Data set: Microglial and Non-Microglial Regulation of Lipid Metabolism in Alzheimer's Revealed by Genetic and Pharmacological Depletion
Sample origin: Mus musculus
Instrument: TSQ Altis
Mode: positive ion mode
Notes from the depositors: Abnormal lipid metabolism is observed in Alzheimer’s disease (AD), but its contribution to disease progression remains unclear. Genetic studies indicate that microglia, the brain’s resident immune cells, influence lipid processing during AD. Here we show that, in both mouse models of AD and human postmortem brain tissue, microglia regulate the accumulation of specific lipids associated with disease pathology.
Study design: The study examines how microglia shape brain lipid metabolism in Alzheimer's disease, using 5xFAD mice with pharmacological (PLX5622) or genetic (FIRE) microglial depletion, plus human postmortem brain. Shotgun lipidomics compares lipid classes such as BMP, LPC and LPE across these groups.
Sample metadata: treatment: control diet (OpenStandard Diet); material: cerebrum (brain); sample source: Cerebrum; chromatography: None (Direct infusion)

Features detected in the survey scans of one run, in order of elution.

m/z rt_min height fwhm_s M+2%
867.0 0.92 2.6e5 21 -
937.5 0.92 2.5e5 29 -
960.5 0.92 2.4e5 14 -
883.6 0.92 2.4e5 11 -
886.2 0.92 2.3e5 10 -
963.5 0.92 2.3e5 18 -
918.9 0.92 2.1e5 14 -
825.3 0.92 1.8e5 5 -
955.1 0.94 3.0e5 19 -
858.9 0.94 2.4e5 9 -
990.8 0.94 2.4e5 23 -
990.0 0.94 2.3e5 5 -
935.0 0.94 2.2e5 9 -
871.7 0.95 3.1e5 12 -
938.1 0.95 2.7e5 32 -
973.8 0.95 2.7e5 32 -
685.8 0.95 1.7e5 17 -
665.6 0.95 1.5e5 11 -
626.9 0.95 1.2e5 8 -
896.4 0.96 2.9e5 20 -
908.6 0.96 2.6e5 31 -
934.5 0.96 2.4e5 27 -
664.3 0.96 1.3e5 14 -
662.3 0.96 1.3e5 11 -
914.0 0.98 4.6e5 11 -
830.3 0.98 4.2e5 6 -
878.8 0.98 3.0e5 5 -
856.8 0.98 2.9e5 4 -
916.2 0.98 2.6e5 14 -
945.1 0.98 2.4e5 24 -
870.3 0.98 2.3e5 6 -
985.0 0.98 2.3e5 17 -
926.6 0.98 2.1e5 17 -
636.7 0.98 1.4e5 13 -
613.0 0.98 1.4e5 3 -
746.3 0.99 7.0e5 18 -
966.4 0.99 2.6e5 36 -
906.4 0.99 2.5e5 15 -
951.7 0.99 2.4e5 9 -
919.3 0.99 2.4e5 8 -
973.3 0.99 2.4e5 13 -
891.5 0.99 2.4e5 37 -
965.4 0.99 2.3e5 17 -
981.3 0.99 2.1e5 18 -
689.6 0.99 2.1e5 18 -
678.7 0.99 1.9e5 25 -
911.0 1.00 4.3e5 6 -
929.8 1.00 3.0e5 26 -
912.7 1.00 2.9e5 23 -
922.4 1.00 2.3e5 7 -
669.8 1.00 1.7e5 3 -
638.4 1.00 1.5e5 13 -
750.2 1.02 6.2e5 50 -
913.3 1.02 4.5e5 6 -
727.6 1.02 3.4e5 47 -
923.6 1.02 2.9e5 13 -
881.7 1.02 2.6e5 14 -
929.0 1.02 2.5e5 34 -
677.1 1.02 2.3e5 27 -
957.5 1.02 2.3e5 22 -
940.9 1.02 2.3e5 10 -
825.9 1.02 2.2e5 8 -
677.8 1.02 1.8e5 5 -
622.0 1.02 1.4e5 12 -
718.3 1.03 3.2e5 5 -
866.2 1.03 2.5e5 15 -
979.5 1.03 2.3e5 18 -
720.2 1.03 2.3e5 10 -
668.4 1.03 1.9e5 25 -
657.8 1.03 1.9e5 19 -
601.8 1.03 1.7e5 15 -
650.0 1.03 1.3e5 6 -
869.9 1.04 3.1e5 6 -
896.9 1.04 2.5e5 15 -
982.2 1.04 1.9e5 9 -
666.1 1.04 1.9e5 14 -
659.8 1.04 1.8e5 22 -
731.9 1.06 3.0e5 8 -
884.3 1.06 2.9e5 22 -
844.3 1.06 2.7e5 6 -
688.2 1.06 2.6e5 12 -
954.3 1.06 1.9e5 15 -
611.3 1.06 1.4e5 21 -
936.6 1.07 3.3e5 6 -
965.2 1.07 2.0e5 4 -
976.1 1.07 1.9e5 24 -
637.1 1.07 1.4e5 6 -
996.0 1.08 2.9e5 21 -
944.3 1.08 2.9e5 47 -
992.4 1.08 2.2e5 9 -
881.4 1.08 2.1e5 16 -
626.6 1.08 1.1e5 13 -
748.8 1.10 7.2e5 10 -
875.4 1.10 2.6e5 10 -
651.7 1.10 2.4e5 6 -
665.1 1.10 2.0e5 20 -
663.9 1.10 1.5e5 18 -
655.9 1.10 1.2e5 7 -
903.3 1.11 3.0e5 11 -
926.6 1.11 2.5e5 18 -
967.5 1.11 2.4e5 55 -
981.1 1.11 2.1e5 24 -
878.5 1.12 3.4e5 15 -
862.9 1.12 2.8e5 9 -
942.1 1.12 2.6e5 34 -
960.1 1.12 2.6e5 12 -
971.2 1.12 2.6e5 47 -
989.4 1.12 2.4e5 27 -
637.4 1.12 2.0e5 21 -
884.0 1.12 1.9e5 5 -
622.7 1.12 1.6e5 14 -
972.0 1.14 3.0e5 23 -
890.7 1.14 2.7e5 18 -
981.8 1.14 2.5e5 32 -
988.5 1.14 2.3e5 8 -
905.5 1.15 3.1e5 23 -
909.5 1.15 2.3e5 7 -
935.4 1.15 2.3e5 30 -
922.9 1.15 2.3e5 10 -
963.9 1.15 2.2e5 18 -
600.9 1.15 1.9e5 10 -
610.2 1.15 1.2e5 4 -
828.3 1.16 5.0e5 24 -
687.6 1.16 4.4e5 10 -
879.3 1.16 2.7e5 15 -
920.6 1.16 2.5e5 18 -
886.2 1.16 2.5e5 16 -
874.9 1.16 2.2e5 10 -
967.8 1.16 2.2e5 14 -
661.7 1.16 1.9e5 21 -
706.2 1.16 1.9e5 10 -
710.4 1.18 8.1e5 8 -
898.6 1.18 3.6e5 24 -
939.8 1.18 2.8e5 14 -
877.3 1.18 2.6e5 14 -
926.0 1.18 2.5e5 19 -
909.2 1.18 2.4e5 31 -
889.5 1.18 2.4e5 10 -
670.8 1.18 1.9e5 14 -
642.2 1.18 1.4e5 22 -
664.5 1.18 1.3e5 7 -
885.5 1.19 3.4e5 19 -
721.7 1.19 2.8e5 6 -
990.0 1.19 2.5e5 11 -
890.4 1.19 2.4e5 4 -
916.7 1.19 2.3e5 8 -
870.9 1.19 2.2e5 6 -
976.6 1.19 2.2e5 19 -
956.2 1.19 2.0e5 18 -
650.4 1.19 1.8e5 18 -
896.2 1.20 3.2e5 14 -
689.2 1.20 2.7e5 25 -
958.0 1.20 2.7e5 25 -
916.3 1.20 2.5e5 22 -
936.9 1.20 2.3e5 11 -
991.8 1.20 2.3e5 55 -
616.1 1.20 1.7e5 39 -
923.8 1.20 1.6e5 10 -
747.9 1.22 5.0e5 4 -
718.3 1.22 2.7e5 10 -
968.4 1.22 2.5e5 30 -
874.5 1.22 2.5e5 41 -
948.0 1.22 1.8e5 9 -
665.6 1.22 1.5e5 25 -
960.7 1.23 2.9e5 22 -
654.5 1.23 2.5e5 22 -
922.4 1.23 2.0e5 15 -
945.6 1.24 3.4e5 26 -
902.3 1.24 3.1e5 10 -
877.7 1.24 3.0e5 46 -
953.8 1.24 2.8e5 18 -
873.6 1.24 2.7e5 8 -
935.8 1.24 2.7e5 10 -
977.4 1.24 2.3e5 12 -
677.0 1.24 2.3e5 10 -
714.6 1.24 2.0e5 26 -
662.7 1.24 1.9e5 14 -
619.9 1.24 1.5e5 9 -
826.2 1.26 3.4e5 9 -
862.6 1.26 3.2e5 11 -
887.9 1.26 2.7e5 24 -
603.6 1.26 2.5e5 8 -
938.4 1.26 2.2e5 12 -
999.0 1.26 2.0e5 11 -
639.7 1.26 1.7e5 6 -
950.0 1.26 1.7e5 9 -
677.9 1.26 1.7e5 20 -
608.7 1.26 1.3e5 30 -
888.9 1.27 3.9e5 14 -
824.3 1.27 3.7e5 10 -
633.1 1.27 2.7e5 14 -
929.4 1.27 2.5e5 6 -
915.4 1.27 2.5e5 13 -
876.8 1.27 2.5e5 4 -
865.9 1.27 2.3e5 10 -
966.1 1.27 1.8e5 7 -
846.0 1.27 1.7e5 6 -
667.8 1.27 1.4e5 18 -
730.3 1.28 4.7e5 13 -
898.0 1.28 3.1e5 10 -
